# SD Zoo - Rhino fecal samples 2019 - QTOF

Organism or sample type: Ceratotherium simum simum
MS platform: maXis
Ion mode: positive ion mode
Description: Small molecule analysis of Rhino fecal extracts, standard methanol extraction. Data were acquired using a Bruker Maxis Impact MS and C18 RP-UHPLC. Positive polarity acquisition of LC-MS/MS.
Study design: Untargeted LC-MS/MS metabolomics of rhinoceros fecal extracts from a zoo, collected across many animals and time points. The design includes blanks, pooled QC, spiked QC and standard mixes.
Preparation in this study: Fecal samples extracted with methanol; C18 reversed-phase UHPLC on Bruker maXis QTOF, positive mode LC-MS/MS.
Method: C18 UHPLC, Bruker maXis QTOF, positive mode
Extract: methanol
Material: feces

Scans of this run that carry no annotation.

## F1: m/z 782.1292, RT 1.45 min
623.031 34
622.023 173
162.110 44
161.109 188
157.083 29
145.085 106
144.081 999
143.073 33

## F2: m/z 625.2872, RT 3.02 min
623.032 252
622.029 999
558.015 38
540.007 122
477.988 51
475.996 32
455.987 27
393.971 27
287.138 48
148.077 27

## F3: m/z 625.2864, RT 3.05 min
623.032 267
622.028 999
558.017 48
541.008 24
540.006 119
477.991 56
475.993 24
415.972 25
413.976 24
393.970 34

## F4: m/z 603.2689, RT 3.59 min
433.175 51
417.168 59
416.167 225
415.164 999
281.091 47
264.082 59
263.081 652
246.073 50
245.070 425
227.059 231

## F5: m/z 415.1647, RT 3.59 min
415.163 80
413.253 53
264.081 41
263.081 799
246.073 97
245.070 999
228.061 93
227.059 691
209.048 212
189.045 49

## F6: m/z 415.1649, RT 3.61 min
413.249 158
281.096 67
263.081 758
245.069 999
227.114 82
227.058 717
209.079 89
209.050 158
188.071 80
178.081 77

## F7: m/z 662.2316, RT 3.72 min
314.110 24
313.108 115
297.104 28
296.100 201
295.097 999
285.113 26
268.106 42
267.102 213
253.087 28
249.092 34

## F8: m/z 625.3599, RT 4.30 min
623.032 227
622.027 999
593.329 25
558.015 43
540.006 134
477.987 57
475.994 27
468.249 23
455.989 32
393.972 32

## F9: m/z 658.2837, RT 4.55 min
403.138 116
357.171 84
353.231 83
328.166 91
194.090 155
193.086 999
165.091 167
161.061 79
150.069 84
137.060 201

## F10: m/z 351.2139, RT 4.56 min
351.215 999
349.197 129
335.272 50
335.220 51
333.202 86
293.139 42
259.117 46
233.116 45
133.085 50
123.042 56

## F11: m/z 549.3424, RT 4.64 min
549.343 369
547.355 73
426.276 114
425.268 187
424.261 124
301.186 275
300.183 999
299.177 459
137.060 85
123.043 56

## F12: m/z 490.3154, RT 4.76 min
490.317 999
487.270 23
472.300 26
405.284 57
404.283 92
387.275 29
386.269 150
368.263 33
135.080 43
93.071 21

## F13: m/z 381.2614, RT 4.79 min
381.262 999
379.245 68
379.165 18
365.268 18
363.253 50
287.112 22
267.118 21
193.079 19
123.082 23
123.043 23

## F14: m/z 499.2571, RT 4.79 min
499.258 140
323.140 93
306.132 149
305.128 999
288.121 96
287.117 619
270.110 49
269.107 446
251.095 71
231.089 33

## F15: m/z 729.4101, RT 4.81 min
501.270 50
500.258 219
499.258 999
351.211 54
323.138 59
306.130 67
305.128 520
287.117 222
269.106 96
137.061 53

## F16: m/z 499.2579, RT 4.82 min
499.256 132
386.271 73
323.139 139
306.132 181
305.127 999
288.121 111
287.118 722
270.108 93
269.107 449
251.098 79

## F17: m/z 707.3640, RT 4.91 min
707.365 999
595.348 57
583.288 106
582.284 326
564.268 120
522.263 56
457.203 118
439.187 110
397.178 76
290.109 72

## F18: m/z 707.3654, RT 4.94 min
707.360 999
595.354 155
583.290 146
582.281 486
564.266 95
546.251 92
522.261 115
457.198 136
439.194 180
290.107 135

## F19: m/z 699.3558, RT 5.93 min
699.358 999
697.458 50
537.302 125
437.198 75
369.190 53
271.106 58
255.121 55
165.130 56
131.002 56
123.081 50

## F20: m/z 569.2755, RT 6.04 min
569.275 999
541.278 57
509.263 94
482.269 31
299.256 37
275.128 35
237.109 39
158.084 36
149.096 39
125.094 31

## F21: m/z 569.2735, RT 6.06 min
569.275 999
567.368 67
538.249 74
509.263 88
384.184 57
383.184 189
299.258 60
237.112 69
147.114 74
123.042 84

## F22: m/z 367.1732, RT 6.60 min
365.269 999
348.262 80
347.258 225
307.153 52
237.109 52
194.134 107
165.092 75
137.060 114
135.082 49

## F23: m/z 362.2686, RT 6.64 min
347.261 999

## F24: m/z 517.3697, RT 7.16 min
517.369 999
515.283 42
343.220 112
291.151 38
251.125 52
195.004 37

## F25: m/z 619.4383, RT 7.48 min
619.440 895
558.017 369
541.017 100
540.006 999
477.992 329
475.992 196
455.990 215
415.971 115
413.976 133
393.973 225

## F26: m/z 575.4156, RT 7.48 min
575.412 999
535.271 113
311.153 25
307.144 21
295.156 27
283.112 19
239.093 19
181.085 35
123.079 32

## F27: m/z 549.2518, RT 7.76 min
549.251 999
524.274 183
523.267 947
521.254 458
509.277 280
495.273 185
432.239 189
375.174 300
179.070 189
123.042 169

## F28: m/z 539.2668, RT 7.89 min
539.265 999
537.335 37
537.281 73
480.258 39
295.157 38
237.107 49
209.076 36
181.085 49
133.094 29
123.041 30

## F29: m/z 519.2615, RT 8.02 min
519.261 999
517.355 48
420.231 36
363.181 45
351.186 37
307.106 50
251.052 55
197.080 44
123.043 39
80.948 47

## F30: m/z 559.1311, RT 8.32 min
559.131 999
357.065 62
301.213 64
237.108 84
223.089 99
195.103 64
193.088 73
181.082 69
137.059 67
123.042 104
